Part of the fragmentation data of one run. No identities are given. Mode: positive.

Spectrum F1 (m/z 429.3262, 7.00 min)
104.0977:63 146.8155:100 170.9928:65 173.1250:76 180.9432:73 208.1941:65 209.0418:63 222.9644:69 223.1606:62 227.1970:62 255.2330:58 256.2575:78 257.1150:54 260.9607:94 264.2621:56 269.2174:63 274.6965:55 279.1196:69 293.1796:78 311.2929:97 312.2887:54 312.3207:64 314.2963:67 324.3394:76 358.1560:59 368.1727:55 412.3515:72 426.4630:58

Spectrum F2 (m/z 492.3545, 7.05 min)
98.0948:12 108.0793:12 136.9906:14 155.0052:23 159.0890:13 184.0595:13 185.1651:16 224.0799:13 240.2751:14 253.9410:15 258.1496:13 276.1543:12 289.2819:13 320.3266:100 321.1191:13 321.3272:48 321.3545:15 322.2039:16 322.3412:47 329.1440:15 338.2150:14 338.3396:39 340.3528:23 341.3542:20 376.1829:13 379.2181:14 420.2591:14 424.6591:15

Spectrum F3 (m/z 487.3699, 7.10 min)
68.0814:65 124.0695:53 127.0794:62 129.0947:74 169.0393:62 175.0728:76 197.0733:78 207.0645:100 215.1233:70 225.0757:80 230.2208:57 255.0804:55 256.2574:63 268.0955:58 271.1828:63 278.0636:74 285.1750:57 295.1827:76 300.1909:68 316.1932:61 354.6891:84 373.2559:69 376.1713:57 404.3110:57 432.0625:61 435.2070:54 458.9560:66 469.2553:57

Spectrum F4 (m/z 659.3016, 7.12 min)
133.0833:64 149.1267:82 186.1247:77 200.8590:73 268.1313:63 271.1368:59 305.1682:65 313.2072:63 329.2484:69 332.1792:67 336.2169:69 349.1686:100 350.1834:68 353.8203:70 363.2190:69 374.2365:62 379.2478:88 381.2897:63 388.2459:70 390.2654:67 392.1937:72 415.1792:84 444.1761:61 528.2842:69 545.3112:68 547.3572:65 631.1484:62 657.3148:64

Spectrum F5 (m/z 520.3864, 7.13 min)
88.9351:19 109.0599:24 117.0855:20 179.1423:19 184.0711:24 195.0174:19 219.7733:28 226.1365:20 266.3003:19 269.0345:19 274.9669:18 291.0712:19 301.3536:20 323.9309:18 325.2203:19 327.2844:19 333.1735:19 348.3608:100 349.3568:20 366.3711:67 367.1867:20 367.3756:21 388.2283:19 419.2805:20 447.2467:21 478.3300:18 502.3579:18 504.3889:18

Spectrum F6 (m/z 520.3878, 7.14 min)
115.0664:20 133.0765:20 136.0143:20 144.9483:23 155.0050:24 160.0667:21 184.0730:24 202.1131:21 208.2200:30 230.1303:21 231.1395:23 279.1529:21 290.1286:25 326.0652:23 328.1739:24 348.3585:100 350.3822:23 354.1836:22 380.0866:20 394.3482:21 419.2279:22 422.2600:21 429.2387:21 446.3376:21 475.3042:41 480.8112:29 493.3469:22 518.4490:22

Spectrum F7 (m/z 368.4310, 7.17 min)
83.1192:18 100.0666:19 107.0807:16 109.0559:18 109.0933:18 121.0916:19 123.0369:17 136.1004:18 137.0211:17 149.0905:21 154.1123:16 158.0895:19 167.0999:16 172.0353:19 180.9500:21 182.0516:18 194.1096:19 212.0561:16 212.9987:19 219.1666:29 254.2810:31 256.2970:100 257.0324:16 257.2972:25 284.2892:17 289.1335:18 319.1475:17 321.1624:20

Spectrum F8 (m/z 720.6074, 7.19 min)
78.9657:6 93.9365:6 123.0081:7 124.9977:7 149.0880:7 151.0818:8 184.0677:100 185.0704:14 185.0949:6 294.0969:7 295.1180:6 342.2777:6 369.2656:7 369.2923:6 376.2375:22 377.2412:6 381.2940:11 389.2368:6 412.8004:6 447.7226:6 474.2293:8 551.2514:6 552.5146:7 564.3798:6 583.2757:6 584.7614:6 601.2772:6 666.4820:7

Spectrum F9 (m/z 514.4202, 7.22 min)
158.1117:7 167.0842:8 174.0703:14 200.1238:7 230.1343:41 252.0832:7 261.1020:7 266.1240:7 267.9066:8 286.2025:8 290.1724:8 295.1926:13 313.2072:13 331.2105:12 341.3041:29 342.2611:100 343.2600:24 353.8128:8 382.2760:7 398.3265:18 402.2834:11 404.2029:7 404.2989:7 419.2439:8 442.1559:7 444.2936:8 478.3230:12 514.4153:11

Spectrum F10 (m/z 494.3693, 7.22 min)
124.9976:40 131.0803:28 161.0498:32 165.0996:30 174.1263:34 182.0701:28 225.0712:46 232.1447:31 236.2336:27 239.9605:28 243.8035:27 248.1316:68 285.1514:29 320.3232:55 321.1265:36 322.3427:100 324.2676:32 339.2877:28 340.3565:35 420.3182:29 421.3318:30 431.3225:28 433.2540:66 433.9420:31 434.1966:29 434.2587:34 491.3512:31 494.3723:34

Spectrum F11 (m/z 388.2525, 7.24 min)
123.0985:52 125.9917:53 130.8275:58 133.0936:66 134.0928:60 134.8450:57 135.0276:57 135.1015:77 139.9192:62 147.1108:72 148.1056:68 149.0878:70 161.1281:74 163.0074:52 166.1238:62 176.1070:64 180.1263:60 194.0019:54 194.1116:58 211.0631:57 212.1049:61 249.1196:56 276.1152:90 309.1677:54 313.2024:100 314.2060:61 324.9308:56 328.3143:59

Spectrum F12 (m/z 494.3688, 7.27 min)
153.0838:25 174.2026:24 183.0594:22 205.0796:22 207.0617:24 212.9142:21 217.1210:21 219.1662:25 220.1334:23 250.1255:21 263.9324:21 266.1381:21 279.1595:20 295.1827:21 316.1968:28 319.1826:21 319.2217:25 322.3432:100 336.1472:23 340.3499:63 345.2210:22 376.2292:24 377.3105:25 382.1878:21 391.2292:21 398.2255:24 427.3035:24 433.2544:77

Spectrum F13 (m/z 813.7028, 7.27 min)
81.0962:6 113.9019:6 140.0511:5 177.1163:6 184.0678:100 185.0684:12 197.0515:6 204.0795:7 207.9973:10 220.1570:5 232.0750:5 274.0901:6 292.1177:5 293.1054:5 319.1222:5 352.1944:5 357.2341:5 367.1694:5 394.2888:5 411.3664:5 425.2021:6 452.5512:7 475.2434:6 516.2858:5 596.2284:6 810.5851:6 810.6618:10 812.0162:6

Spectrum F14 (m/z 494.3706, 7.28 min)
117.0855:17 121.0607:21 123.0742:18 155.0000:19 167.0662:20 183.0582:28 192.1082:19 201.1073:19 221.1351:18 225.0718:19 244.1205:19 248.1232:21 268.7311:22 281.1841:19 303.1418:17 321.1220:18 322.3423:100 340.3429:17 375.2572:20 377.2640:20 395.2413:19 397.2413:17 411.3345:19 420.3286:33 433.2523:32 436.2618:17 449.2558:17 491.4085:19

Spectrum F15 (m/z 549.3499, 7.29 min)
109.0225:40 119.0776:68 133.0580:43 141.0677:36 141.0937:43 185.0797:41 217.1180:41 218.1570:41 225.0680:82 233.1916:40 234.1470:76 237.1028:42 252.1697:42 254.0106:40 256.2574:38 274.1394:37 292.1516:56 294.1592:38 305.1577:40 313.2057:58 316.1471:52 329.1997:35 339.2169:61 437.2117:100 465.3257:36 487.3300:42 488.2950:56 489.3173:37

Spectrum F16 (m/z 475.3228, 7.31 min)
119.0116:33 170.0574:26 175.1069:35 176.0983:51 185.0757:46 202.1148:37 218.0042:28 232.0446:32 238.1388:76 249.1101:26 255.1693:37 262.9086:29 275.1087:28 281.1821:100 282.1850:28 299.1369:29 303.1702:31 325.3145:31 331.1719:29 331.1970:28 344.2013:29 353.1496:29 376.2315:27 394.3097:32 414.2578:50 415.2854:83 458.7683:26 475.3223:26

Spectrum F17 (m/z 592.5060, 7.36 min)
104.1038:50 105.1172:42 140.1547:40 164.1067:46 173.0936:42 201.1017:42 255.0710:46 280.1477:41 281.0475:41 298.3101:65 298.3419:49 321.1335:41 321.1941:41 334.0749:43 350.1535:46 357.2154:40 426.3253:54 443.1623:40 474.3071:52 478.2495:52 499.7307:49 536.4318:47 551.4286:50 567.7451:43 589.2825:40 590.3116:43 590.3643:100 590.4291:52

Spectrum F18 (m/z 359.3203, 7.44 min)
60.0428:28 105.0600:29 133.8372:41 142.9407:35 147.1096:42 163.0277:33 163.1421:45 167.0790:31 185.0676:43 185.0959:45 186.0894:40 197.0816:35 215.8855:35 219.0159:37 231.1000:43 259.8946:34 261.1212:31 267.0930:30 268.2877:29 273.1652:28 289.1363:28 295.1928:30 321.2116:100 323.2245:48 331.2117:53 339.2196:35 340.2338:30 344.1866:34

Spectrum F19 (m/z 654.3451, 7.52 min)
135.1338:25 185.1297:22 244.1203:20 267.1174:53 279.0918:24 297.0962:21 303.1866:29 323.1816:23 324.1527:22 332.2188:32 335.2202:22 339.2838:22 361.1173:20 368.2753:22 369.2419:25 379.1944:30 451.2903:21 459.8212:27 465.3496:26 471.2414:23 487.2755:21 525.1760:30 526.1732:21 546.3147:22 581.2374:100 582.2438:44 637.3114:59 638.3019:70

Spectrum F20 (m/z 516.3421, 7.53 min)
135.1176:25 144.9505:28 149.0585:25 155.0055:39 173.0122:24 191.1331:27 192.1439:21 198.0743:21 203.0756:23 248.1264:39 267.1408:42 273.1519:23 295.1892:22 299.1952:22 303.1825:33 310.1757:21 313.1962:28 331.2118:27 336.2234:21 340.2409:22 341.3005:100 342.3020:56 343.3088:35 348.3591:60 350.2215:24 404.1985:44 456.3071:32 478.3233:44

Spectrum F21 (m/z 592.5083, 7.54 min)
143.0762:57 173.0880:37 184.0665:65 265.1389:46 270.1023:36 283.0451:35 293.1996:54 295.1857:41 298.3050:100 299.3074:38 307.2672:39 310.0355:35 313.6859:41 319.1874:41 331.2222:35 339.2118:71 341.2120:43 369.1348:35 376.1707:36 382.2728:44 426.3204:37 478.2313:37 489.3434:36 512.3531:69 530.3303:35 536.4258:45 590.3599:74 590.4412:64

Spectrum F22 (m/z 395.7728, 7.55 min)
153.0482:38 201.0788:21 234.8928:21 245.1503:22 257.0763:23 260.2408:20 293.1689:19 296.2018:25 305.1817:19 313.2280:21 314.2147:25 317.1735:23 325.2050:23 328.2202:22 330.6974:25 331.2195:20 332.2151:19 335.2130:34 339.2267:20 351.1753:22 369.1845:25 372.2720:20 372.7697:23 373.6591:18 377.2945:18 382.7708:21 393.2199:100 394.2206:19

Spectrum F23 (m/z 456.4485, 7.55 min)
109.0909:18 116.0457:19 134.1019:24 135.1106:22 166.1466:21 181.0451:19 189.0866:24 189.1523:21 192.0942:19 200.1958:62 207.0213:24 218.2097:19 227.1975:40 231.0876:22 283.2571:100 285.2653:36 321.2078:23 327.2189:19 339.2287:19 343.1867:20 345.1666:21 350.7727:22 372.2528:22 393.1395:21 396.8959:19 398.2923:19 413.2604:22 454.3298:22

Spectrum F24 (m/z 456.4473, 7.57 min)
121.0584:22 125.0554:20 131.0028:25 132.9960:21 137.0580:30 149.0537:20 150.9764:22 181.0473:19 185.1433:20 192.9529:25 200.1968:66 201.1967:57 202.0705:21 205.1564:19 206.1093:27 255.9994:23 283.2591:100 284.2630:32 288.2404:22 288.2776:20 313.1979:22 331.2008:20 365.2315:27 397.2353:20 419.3049:21 441.4380:23 453.2791:23 456.4451:27

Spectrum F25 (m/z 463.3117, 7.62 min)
101.9409:69 141.0488:58 191.0998:82 192.1027:53 199.1455:59 208.9784:55 209.1136:55 221.0907:58 232.1204:95 250.1387:60 251.1490:71 262.1726:59 278.1331:64 289.1836:62 291.1459:92 313.1896:73 320.2674:67 337.2057:67 338.9799:60 351.1644:66 357.2302:58 358.7736:78 359.2322:100 361.2726:63 362.2527:69 364.2130:75 367.3103:55 460.3083:79

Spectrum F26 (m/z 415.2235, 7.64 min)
95.0446:17 97.0236:17 100.9809:16 102.0453:20 115.0876:17 119.0776:18 135.0353:26 139.0028:17 153.0484:100 171.0601:32 175.0543:17 198.9630:16 210.1189:16 213.9808:17 237.1609:18 244.1266:22 295.1278:21 295.1883:16 300.6804:16 311.1858:17 313.1975:25 331.0306:18 331.2224:19 332.2201:27 339.2221:34 407.0717:17 413.3231:29 413.4023:17

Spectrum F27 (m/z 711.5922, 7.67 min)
139.1201:10 158.0815:8 184.0188:8 184.0680:97 185.0710:34 208.1307:9 217.0944:8 227.1247:8 311.1611:9 348.6930:9 353.2608:86 354.2689:20 364.2735:10 364.7825:11 381.2923:100 382.2975:13 385.1994:8 402.2051:9 405.7861:10 406.2932:9 454.7541:9 513.1796:9 589.9000:8 651.4362:9 654.4712:8 675.3553:9 708.5339:10 709.4413:10

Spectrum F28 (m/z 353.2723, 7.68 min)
100.9609:29 108.0358:31 112.0198:87 114.0165:27 118.9139:28 121.0956:39 130.9969:100 131.9998:32 139.1107:27 147.1120:33 149.0089:34 150.0106:31 161.9777:29 178.0680:30 181.0138:27 184.0631:41 190.1306:31 196.1247:35 216.1925:29 223.0450:28 265.0517:33 296.1928:28 297.1924:30 311.1858:50 313.2012:50 331.2129:51 337.2677:28 349.2469:29

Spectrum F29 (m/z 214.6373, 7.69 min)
98.9665:43 99.0805:41 100.9849:41 111.1098:39 117.0618:39 130.9949:100 135.1084:50 137.1256:36 144.0417:39 149.0076:36 167.0135:30 174.0580:34 183.0862:44 185.1057:30 186.0892:44 198.1136:32 209.0561:36

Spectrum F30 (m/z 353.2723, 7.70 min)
105.0459:41 105.0642:45 121.0651:40 130.9928:47 141.9862:55 144.0132:52 149.0053:67 161.0954:50 177.1084:58 181.0033:52 184.0730:52 189.0460:47 192.9918:44 193.0526:40 197.1963:44 212.0529:100 257.0959:47 276.0734:38 279.0832:42 313.1945:89 314.2118:44 316.2110:46 332.2135:74 333.2210:40 336.1510:39 336.3188:39 349.2287:43 350.2370:41

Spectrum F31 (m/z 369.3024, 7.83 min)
112.9864:17 138.8951:17 142.9932:24 161.1231:24 177.0052:21 181.0408:19 195.0648:19 198.9632:31 217.1897:21 251.8592:25 252.7599:15 260.1258:18 269.0641:21 270.2696:23 281.0809:28 283.2499:17 295.1042:23 309.2029:16 310.2708:20 321.1585:16 321.2084:24 323.1797:25 338.2114:24 343.1800:16 345.2064:20 350.1588:19 367.2343:18 369.2975:100

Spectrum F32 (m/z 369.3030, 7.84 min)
95.0778:75 96.8593:62 106.0578:60 127.0324:53 167.1050:68 182.8120:55 184.8811:66 191.1308:83 212.0589:61 212.0791:100 218.1956:60 219.1665:55 221.0556:73 227.0143:57 235.0550:58 294.8071:55 299.1270:57 310.9407:60 313.1964:75 314.0498:62 318.1388:68 321.1979:56 323.1620:55 324.3201:78 330.7164:55 335.1816:78 344.1281:62 367.1621:57

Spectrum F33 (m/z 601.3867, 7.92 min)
74.1028:40 118.1126:38 134.0192:35 142.0691:32 209.1138:34 220.1721:32 267.1206:100 269.0999:37 279.0854:71 310.1761:44 319.1897:34 323.1835:88 324.1860:60 325.1964:35 348.6990:43 357.2342:34 359.1583:35 394.9647:36 415.1707:49 417.1691:36 433.1841:34 470.8082:41 490.2055:34 491.2638:67 543.3109:34 543.3531:45 563.8786:33 595.4174:33

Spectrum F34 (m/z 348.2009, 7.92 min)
121.0979:11 124.9865:13 125.0933:12 127.1377:12 149.1305:13 154.9505:11 161.0827:12 182.1454:11 194.8786:15 194.9786:14 195.1259:11 203.1439:12 219.1689:100 220.1736:21 279.0797:11 284.2619:21 290.8372:13 305.2795:20 308.1821:11 313.2813:12 321.2012:22 323.1832:21 324.0421:12 335.1506:20 336.1520:16 342.0677:11 346.2280:13 348.1995:11

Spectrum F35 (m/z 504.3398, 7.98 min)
105.0438:21 113.0668:25 135.0462:24 135.0752:25 161.0533:25 179.0650:97 181.0890:23 181.1142:41 197.0764:78 236.1249:63 254.1340:21 281.1325:32 300.7049:23 313.2007:31 332.1799:51 333.1847:33 335.1396:38 372.2766:21 390.2048:37 392.2018:100 420.1573:22 444.3058:49 445.3115:54 446.2503:23 447.2672:46 448.2719:27 464.3408:24 479.3336:31

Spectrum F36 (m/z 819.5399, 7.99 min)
146.9771:4 168.0579:6 169.0679:5 184.0681:38 185.0712:4 197.1209:5 207.9991:5 227.1251:7 245.0978:5 265.2723:5 297.1310:5 366.1296:4 410.7534:5 420.3449:5 421.2515:100 422.2594:20 423.2679:10 425.2047:5 447.2638:5 459.2547:6 462.3094:7 477.3215:4 504.3302:7 505.3312:9 751.9914:5 761.5547:7 816.7081:5 817.5138:7

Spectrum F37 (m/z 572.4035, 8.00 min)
155.0843:29 208.0650:40 231.1244:32 238.8463:34 248.1265:88 266.1368:75 277.1786:31 279.1914:55 280.1884:30 284.1461:35 286.1928:51 287.2047:30 313.1746:41 314.7041:35 328.1595:44 330.0182:29 330.2026:32 331.1650:32 339.2147:59 398.3256:100 399.3278:29 414.8198:37 478.3297:30 479.3299:36 514.3665:29 527.3550:29 569.4006:45 570.4817:44

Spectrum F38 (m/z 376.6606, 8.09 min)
45.9063:13 91.0490:12 92.9172:13 104.9969:16 123.1140:15 141.1623:14 147.1103:100 148.1155:14 149.1267:15 155.0099:14 162.1286:12 189.1547:25 227.0170:13 229.0390:13 236.1511:16 245.1444:13 255.0677:14 267.2688:13 274.3207:13 302.0725:12 326.1657:17 356.1332:23 365.1402:14 365.2809:13 366.1408:16 367.1427:17 374.1520:13 374.2714:15

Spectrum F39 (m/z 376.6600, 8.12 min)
113.1240:61 147.1113:100 149.0054:64 153.1159:51 156.1342:49 170.9903:44 178.8630:49 179.0946:45 189.1582:54 200.1691:45 223.1369:52 232.0752:52 242.1632:55 248.1912:52 268.2619:59 287.1340:45 308.1439:46 313.2006:45 331.1977:52 332.2159:47 337.1769:56 337.2682:45 341.2405:44 341.2993:68 355.1805:49 356.2724:44 357.3096:45 368.6580:46

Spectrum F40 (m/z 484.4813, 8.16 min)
149.1243:12 163.1104:12 180.0917:12 183.1214:11 191.1087:13 197.0731:12 200.1959:64 201.2011:11 210.1179:12 218.1134:11 218.2037:18 219.1694:14 228.2249:41 236.1214:24 237.1323:12 240.1857:12 252.0739:14 254.1313:17 256.2562:11 283.2605:18 291.0952:12 311.2903:100 312.2949:30 314.7021:13 339.2073:12 341.2477:12 422.3091:12 446.7884:11

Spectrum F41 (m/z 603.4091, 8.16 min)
144.0753:17 155.0298:15 162.0766:18 184.0668:15 202.1216:16 244.1611:15 269.1522:16 274.1415:25 279.0931:22 292.1552:27 316.6746:18 317.1696:15 334.1622:18 353.2090:20 389.7628:15 410.2737:15 417.6936:17 431.2195:16 460.3382:16 478.3302:17 491.2664:23 521.3918:21 522.4078:23 542.3387:27 542.4117:18 543.3705:100 545.3871:18 597.5117:16

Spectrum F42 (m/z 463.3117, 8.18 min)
141.0465:27 146.1027:25 163.9105:34 178.0682:28 188.1442:29 190.1170:42 191.1035:31 207.0932:36 209.1368:29 223.0536:25 232.1357:38 239.0554:25 250.1405:58 256.1269:25 278.1399:25 289.2210:40 290.1454:26 296.1817:26 313.1978:27 352.1720:25 352.2128:35 354.1947:29 401.2406:26 405.2998:27 407.2286:27 416.1457:26 461.3282:100 463.3162:43

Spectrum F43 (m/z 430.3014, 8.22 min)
91.0510:14 101.0330:12 117.0857:11 133.0927:10 149.0516:9 153.0840:10 166.1035:11 169.0421:10 181.1078:11 194.9899:9 202.1132:10 215.1761:10 220.1307:11 244.0903:21 262.0967:12 273.2676:10 286.8712:10 287.2015:11 295.0258:10 295.1352:10 317.1140:13 318.1645:100 319.1675:27 339.2145:10 343.2576:12 360.2453:10 361.8179:13 401.1214:10

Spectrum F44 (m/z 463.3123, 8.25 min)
131.0819:44 139.1039:24 141.0512:22 166.1290:25 176.0984:21 184.0676:21 189.0049:22 190.1170:35 191.0974:22 194.1156:39 207.0589:23 209.1426:26 214.1237:20 223.1041:24 233.1310:22 239.0498:32 241.0529:27 251.1567:29 267.7570:25 278.1347:23 311.2739:20 322.2575:19 326.6655:20 333.1579:39 351.1745:100 352.1772:20 353.1935:19 365.2176:19

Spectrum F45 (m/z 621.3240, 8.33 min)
138.0476:15 146.1148:16 147.1074:15 193.0422:15 208.1770:14 213.1321:16 223.0461:44 223.0667:24 241.0622:23 244.1210:14 261.1151:14 279.1103:40 281.1410:20 283.1494:16 298.1607:24 330.1881:15 335.1692:22 336.1750:17 391.2833:20 453.1198:46 454.1270:16 487.7947:15 509.1810:100 510.1849:25 527.1923:16 565.2484:21 566.2456:16 618.4130:21

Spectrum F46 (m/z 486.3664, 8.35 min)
113.9846:22 133.0580:18 134.0790:17 143.0787:24 177.0871:20 195.1119:16 196.1053:15 198.1136:17 201.1947:15 202.1921:17 228.2266:15 245.7271:16 248.1282:21 256.1745:15 262.1010:17 283.2596:16 323.2115:35 354.1608:16 362.2072:18 374.2269:100 376.2371:17 378.1958:18 379.3032:16 389.2403:16 397.2729:18 446.2751:18 467.2574:15 484.4743:17

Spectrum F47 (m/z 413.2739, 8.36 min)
98.9796:32 102.9378:29 119.0780:34 130.9938:26 135.1132:33 139.9946:33 153.0494:27 161.1458:34 171.0033:43 176.1460:32 178.1293:32 188.9858:38 189.0091:65 191.9595:36 204.9771:26 224.1097:26 227.0171:35 256.0697:27 256.1174:32 258.8566:27 295.1486:29 301.1358:100 332.2266:34 345.1065:29 353.3566:27 362.2000:34 391.1702:34 397.3090:30

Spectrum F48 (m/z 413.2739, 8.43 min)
46.9230:23 102.9397:20 115.9495:17 116.0480:21 128.9749:18 152.1326:17 154.0231:19 171.0002:25 189.0114:100 189.0358:22 190.0292:19 201.0283:19 213.0448:22 254.0868:16 300.9394:19 301.1392:88 301.1781:22 302.1407:46 322.2003:17 323.2439:17 331.2082:21 339.2182:37 341.2364:17 343.2019:19 357.2717:16 359.0753:22 359.2465:30 360.2506:19

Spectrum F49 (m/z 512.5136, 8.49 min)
63.0523:5 122.0896:6 125.1223:5 181.0435:5 213.0719:8 228.2237:8 237.1704:5 237.2164:5 256.2588:100 257.2626:17 258.2604:6 267.1615:5 270.2740:9 274.2746:5 283.2580:64 284.2622:20 285.1687:11 285.2692:5 302.1418:5 311.2919:8 312.3005:6 313.1969:6 331.2151:6 360.2526:6 413.2618:23 414.2713:14 419.2524:5 460.3169:5

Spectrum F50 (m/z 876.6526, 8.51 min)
184.0677:26 293.2374:4 371.2405:4 410.2773:4 413.2658:8 414.2693:8 415.1720:4 419.2275:5 419.2910:4 482.0157:4 483.3051:6 485.4111:5 486.3521:100 486.4492:5 487.3554:31 488.3521:6 489.8936:4 513.2971:4 517.4659:4 518.4757:5 550.3495:4 643.3007:6 656.4428:5 665.7579:4 683.2251:5 739.0133:6 874.5593:4 874.6870:7

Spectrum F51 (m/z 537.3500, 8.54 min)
99.0112:31 121.0629:49 166.1007:29 179.1051:30 190.1191:34 193.1189:31 204.1331:35 208.1316:30 209.1281:39 211.0573:74 213.0687:71 226.1395:32 236.1213:95 254.1308:89 256.2570:36 263.1248:32 264.1141:43 269.1465:39 294.1342:37 296.1519:32 353.1321:35 363.1736:47 375.2727:31 401.8505:30 408.2771:53 464.3721:31 477.3177:67 535.3223:100

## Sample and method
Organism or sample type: Homo sapiens
Mass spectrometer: maXis
Clinical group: cystic fibrosis
Material: sputum
Extract: ethyl acetate then methanol
Title: Old Sputum Longitudinal
